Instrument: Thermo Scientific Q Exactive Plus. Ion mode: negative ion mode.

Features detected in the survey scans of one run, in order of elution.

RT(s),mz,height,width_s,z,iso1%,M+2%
41,890.8450,4.7e5,2,-,-,-
41,704.8448,3.8e5,2,-,-,-
41,422.8868,3.7e5,2,-,-,-
41,536.8679,3.4e5,2,-,-,-
41,678.8100,3.2e5,4,-,-,-
41,634.8373,3.2e5,2,-,-,-
41,892.8447,3.1e5,2,-,-,-
41,933.8603,2.9e5,2,-,-,-
41,308.9072,2.9e5,2,-,-,-
41,130.9660,2.3e5,4,-,-,-
41,118.9663,2.2e5,4,-,-,-
41,314.9003,1.5e5,3,-,-,-
42,305.9269,4.0e5,6,-,-,-
42,225.0997,9.9e5,2,-,-,-
42,469.2043,4.3e5,2,-,-,-
42,274.1412,3.5e5,4,-,-,-
42,277.1408,3.4e5,3,-,-,-
43,245.0549,4.8e5,2,-,-,-
43,233.1509,4.3e5,3,-,-,-
43,226.0936,4.3e5,3,-,-,-
43,98.9559,3.1e5,2,-,-,-
43,93.0458,1.6e5,3,-,-,-
44,242.9397,1.0e6,3,-,-,-
44,241.0928,5.0e5,4,-,-,-
44,203.1040,4.1e5,8,-,-,-
44,335.1576,2.8e5,3,-,-,-
45,317.1470,9.9e5,4,-,-,-
45,321.1308,6.2e5,3,-,-,-
45,224.0779,3.3e5,2,-,-,-
46,260.1256,7.4e5,3,-,-,-
46,303.1201,7.3e5,2,-,-,-
46,217.1197,5.6e5,2,-,-,-
46,268.1042,5.2e5,6,-,-,-
46,334.1259,5.0e5,6,-,-,-
46,178.0724,4.8e5,3,-,-,-
46,161.0569,3.9e5,3,-,-,-
46,239.0168,3.2e5,5,-,-,-
46,302.1361,1.5e5,3,-,-,-
46,162.0408,1.1e6,4,-,-,-
46,260.0890,8.5e5,4,-,-,-
46,114.0196,8.2e5,3,-,-,-
46,293.0993,5.8e5,3,-,-,-
46,202.0836,5.6e5,3,-,-,-
46,219.0625,5.5e5,4,-,-,-
46,369.0677,3.8e5,4,-,-,-
46,323.1461,3.4e5,5,-,-,-
47,250.9942,1.1e6,3,-,-,-
47,280.1039,9.8e5,7,-,-,-
47,205.0832,9.4e5,3,-,-,-
47,250.0935,8.6e5,4,-,-,-
47,355.0885,8.5e5,6,-,-,-
47,449.1078,6.5e5,3,-,-,-
47,189.0882,6.2e5,4,-,-,-
47,516.2051,6.0e5,3,-,-,-
47,206.0671,5.6e5,3,-,-,-
47,130.0510,5.6e5,4,-,-,-
47,217.0217,5.5e5,4,-,-,-
47,258.0383,5.0e5,4,-,-,-
47,340.0886,4.9e5,3,-,-,-
47,164.0388,4.5e5,4,-,-,-
47,294.0834,4.5e5,6,-,-,-
47,168.9812,4.4e5,6,-,-,-
48,94.9808,1.0e6,3,-,-,-
48,219.0986,9.3e5,3,-,-,-
48,501.1462,8.4e5,5,-,-,-
48,272.0546,8.1e5,3,-,-,-
48,181.0720,8.0e5,3,-,-,-
48,264.0727,7.1e5,4,-,-,-
48,197.0125,6.9e5,3,-,-,-
48,213.0076,6.2e5,3,-,-,-
48,863.2939,5.3e5,3,-,-,-
48,1025.3344,3.1e5,3,-,-,-
48,628.1759,2.8e5,3,-,-,-
48,214.0338,2.4e5,4,-,-,-
48,152.0023,8.4e5,2,-,-,-
48,325.0782,8.4e5,3,-,-,-
48,711.2208,6.8e5,6,-,-,-
48,278.0882,6.4e5,5,-,-,-
48,300.0396,6.4e5,4,-,-,-
48,360.1422,6.1e5,5,-,-,-
48,511.1246,5.3e5,4,-,-,-
48,140.9864,4.8e5,3,-,-,-
48,390.1147,4.6e5,4,-,-,-
48,97.4391,4.1e5,8,-,-,-
48,349.0723,4.0e5,4,-,-,-
48,87.0076,3.5e5,4,-,-,-
49,318.0503,1.0e6,6,-,-,-
49,332.0754,9.7e5,5,-,-,-
49,236.0776,9.2e5,6,-,-,-
49,805.2495,8.6e5,3,-,-,-
49,359.1197,8.3e5,4,-,-,-
49,142.0509,7.9e5,8,-,-,-
49,285.0830,7.8e5,6,-,-,-
49,396.1148,7.8e5,4,-,-,-
49,507.1497,7.4e5,3,-,-,-
49,313.1142,6.7e5,3,-,-,-
49,317.0643,6.6e5,5,-,-,-
49,503.1616,5.7e5,6,-,-,-
49,318.1308,4.7e5,5,-,-,-
49,257.0339,4.7e5,4,-,-,-
49,458.1520,4.6e5,3,-,-,-
49,361.0898,4.1e5,11,-,-,-
50,327.0935,9.9e5,6,-,-,-
50,160.0616,9.9e5,7,-,-,-
50,261.0728,9.2e5,5,-,-,-
50,430.1573,8.8e5,5,-,-,-
50,361.0719,7.4e5,5,-,-,-
50,258.0747,6.7e5,5,-,-,-
50,157.0141,5.5e5,5,-,-,-
50,531.1564,5.2e5,5,-,-,-
50,222.0984,5.1e5,3,-,-,-
50,470.1514,5.0e5,5,-,-,-
50,409.1467,4.2e5,4,-,-,-
50,442.1564,4.1e5,3,-,-,-
50,224.0236,4.1e5,3,-,-,-
50,365.1202,3.9e5,7,-,-,-
50,247.0578,3.9e5,6,-,-,-
50,299.0986,3.8e5,6,-,-,-
50,248.0776,3.7e5,8,-,-,-
50,244.0939,3.5e5,4,-,-,-
50,255.0722,3.3e5,6,-,-,-
50,337.0782,3.3e5,4,-,-,-
50,485.1508,2.8e5,3,-,-,-
50,210.0078,2.4e5,4,-,-,-
51,229.0830,1.1e6,3,-,-,-
51,216.0514,1.1e6,3,-,-,-
51,291.0725,1.1e6,2,-,-,-
51,159.0299,1.1e6,7,-,-,-
51,323.0985,1.1e6,3,-,-,-
51,187.0362,1.0e6,4,-,-,-
51,144.0303,1.0e6,5,-,-,-
51,446.1413,1.0e6,4,-,-,-
51,249.0617,9.8e5,2,-,-,-
51,215.1039,9.7e5,2,-,-,-
51,305.1355,9.4e5,4,-,-,-
51,238.0722,9.3e5,2,-,-,-
51,171.0412,9.2e5,4,-,-,-
51,187.0726,9.0e5,5,-,-,-
51,85.0294,8.6e5,8,-,-,-
51,321.0831,8.2e5,5,-,-,-
51,353.0726,8.2e5,2,-,-,-
51,230.0671,8.2e5,4,-,-,-
51,262.0570,8.2e5,4,-,-,-
51,350.1096,8.0e5,2,-,-,-
51,282.0843,8.0e5,2,-,-,-
51,201.0882,8.0e5,4,-,-,-
51,405.1151,7.9e5,2,-,-,-
51,281.0360,7.9e5,2,-,-,-
51,136.9914,7.7e5,2,-,-,-
51,227.0672,7.6e5,4,-,-,-
51,276.0726,7.5e5,2,-,-,-
51,215.0562,7.3e5,5,-,-,-
51,651.1986,7.2e5,2,-,-,-
51,303.0838,7.0e5,2,-,-,-
51,360.1300,7.0e5,2,-,-,-
51,246.0619,6.8e5,2,-,-,-
51,515.1253,6.7e5,2,-,-,-
51,234.0621,6.6e5,3,-,-,-
51,317.0992,6.6e5,3,-,-,-
51,228.0992,6.5e5,2,-,-,-
51,347.1097,6.5e5,3,-,-,-
51,181.0176,6.4e5,2,-,-,-
51,418.1467,6.2e5,2,-,-,-
51,332.1464,6.2e5,5,-,-,-
51,140.9686,6.2e5,3,-,-,-
51,591.1780,6.2e5,2,-,-,-
51,190.0181,6.0e5,2,-,-,-
51,281.0878,5.9e5,4,-,-,-
51,495.1830,5.5e5,2,-,-,-
51,192.0337,5.5e5,2,-,-,-
51,391.1361,5.4e5,3,-,-,-
51,457.1215,5.3e5,2,-,-,-
51,265.0567,5.3e5,5,-,-,-
51,231.0624,5.2e5,3,-,-,-
51,110.0247,5.2e5,2,-,-,-
51,187.1089,5.1e5,5,-,-,-
51,262.0933,5.1e5,5,-,-,-
51,259.1300,4.8e5,2,-,-,-
51,229.0472,4.8e5,5,-,-,-
51,302.1358,4.8e5,5,-,-,-
51,263.0443,4.7e5,3,-,-,-
51,275.1250,4.7e5,8,-,-,-
51,389.1200,4.7e5,2,-,-,-
51,328.1072,4.6e5,3,-,-,-
51,233.0667,4.6e5,3,-,-,-
51,349.1252,4.6e5,5,-,-,-
51,185.0568,4.6e5,7,-,-,-
51,359.1571,4.6e5,2,-,-,-
51,429.1253,4.5e5,4,-,-,-
51,329.1092,4.5e5,7,-,-,-
51,245.0779,4.2e5,3,-,-,-
51,216.0879,4.2e5,7,-,-,-
51,127.0401,4.2e5,3,-,-,-
51,380.1203,4.1e5,2,-,-,-
51,134.0472,4.1e5,2,-,-,-
51,278.1245,4.0e5,3,-,-,-
51,681.2094,3.9e5,3,-,-,-
51,232.0827,3.8e5,5,-,-,-
51,340.1071,3.8e5,4,-,-,-
51,173.0456,3.8e5,8,-,-,-
